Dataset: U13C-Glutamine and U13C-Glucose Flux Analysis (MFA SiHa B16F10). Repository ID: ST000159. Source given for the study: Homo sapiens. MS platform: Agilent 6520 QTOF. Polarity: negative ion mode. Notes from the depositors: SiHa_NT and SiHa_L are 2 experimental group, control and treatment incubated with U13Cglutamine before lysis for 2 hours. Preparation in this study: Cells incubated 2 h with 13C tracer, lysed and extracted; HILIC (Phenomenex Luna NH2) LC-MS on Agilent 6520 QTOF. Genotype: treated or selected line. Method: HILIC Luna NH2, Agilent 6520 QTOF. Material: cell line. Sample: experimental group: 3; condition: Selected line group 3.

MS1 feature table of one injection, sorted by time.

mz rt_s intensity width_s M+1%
283.264 926 1.8e3 77 -
198.964 926 1.2e3 7 -
356.054 927 2.7e3 14 -
150.935 927 1.9e3 90 -
432.261 928 1.2e3 36 -
296.046 928 1.0e3 13 -
267.091 929 3.7e3 14 -
325.163 929 1.3e3 15 -
391.007 930 2.0e3 8 -
663.163 930 1.2e3 20 48
473.286 930 1.1e3 15 -
229.083 931 1.8e3 13 -
243.099 932 1.9e3 19 -
662.152 932 1.3e3 14 -
285.048 932 1.2e3 23 -
334.098 933 2.4e3 20 -
310.900 933 1.9e3 25 -
259.126 933 1.7e3 11 -
275.104 933 1.5e3 11 -
292.891 934 3.7e3 59 -
254.902 934 1.1e3 21 -
204.913 935 3.0e3 31 -
311.088 935 2.5e3 13 -
196.993 935 1.3e3 19 -
377.055 935 1.1e3 9 -
425.018 935 1.0e3 13 -
157.077 936 2.7e3 18 -
233.924 936 2.1e3 48 -
325.167 936 1.5e3 12 -
389.078 936 1.3e3 9 -
325.024 936 1.1e3 15 -
239.060 937 3.7e3 14 -
265.147 937 3.6e3 70 21
261.125 937 1.2e3 17 -
294.892 937 1.1e3 21 -
220.889 937 1.1e3 28 -
374.089 937 1.1e3 11 -
335.092 937 1.0e3 7 -
234.923 938 1.9e3 39 -
208.070 938 1.4e3 122 -
259.122 938 1.2e3 7 -
371.048 939 3.6e3 14 -
357.082 939 2.2e3 12 -
254.959 939 1.9e3 47 -
217.091 939 1.8e3 15 -
270.883 939 1.6e3 9 -
114.926 939 1.2e3 24 -
310.095 940 2.1e3 8 -
173.078 940 1.5e3 7 -
585.034 940 1.5e3 16 -
195.034 940 1.2e3 20 -
186.973 940 1.1e3 23 -
288.909 940 1.1e3 33 -
263.005 941 3.0e3 16 16
157.122 941 1.6e3 83 -
208.934 941 1.6e3 48 -
243.096 941 1.5e3 14 -
344.025 942 3.2e3 7 -
450.172 942 2.0e3 12 -
145.059 942 1.8e3 8 -
146.037 942 1.1e3 15 -
188.058 943 3.7e3 12 -
209.026 943 2.2e3 5 -
303.097 943 1.3e3 9 -
318.079 943 1.2e3 14 -
566.109 944 2.2e3 14 -
187.085 944 2.1e3 6 -
159.069 944 1.2e3 17 -
266.091 944 1.1e3 11 -
561.077 944 1.1e3 9 -
205.066 944 1.0e3 7 -
204.053 945 2.8e3 12 -
275.098 945 1.7e3 5 -
562.134 945 1.2e3 13 47
544.125 946 2.5e3 14 -
145.062 946 2.0e3 8 -
255.233 946 1.9e3 122 -
129.021 946 1.7e3 16 -
219.068 946 1.6e3 14 -
190.019 947 3.3e3 13 -
291.095 947 2.2e3 8 -
154.087 947 2.1e3 14 -
387.966 947 1.2e3 8 -
441.960 947 1.0e3 13 -
251.005 948 1.4e3 10 -
329.990 949 2.4e3 20 -
328.989 949 1.7e3 13 -
261.007 949 1.4e3 16 -
409.952 949 1.4e3 13 -
444.968 949 1.3e3 19 -
677.064 949 1.0e3 19 -
253.994 950 2.7e3 25 -
539.092 950 2.2e3 26 -
68.052 950 2.2e3 13 -
366.994 950 2.1e3 14 -
309.982 950 2.1e3 22 -
149.038 950 1.9e3 17 -
219.064 950 1.1e3 9 -
521.024 950 1.1e3 15 -
698.045 951 1.6e3 14 -
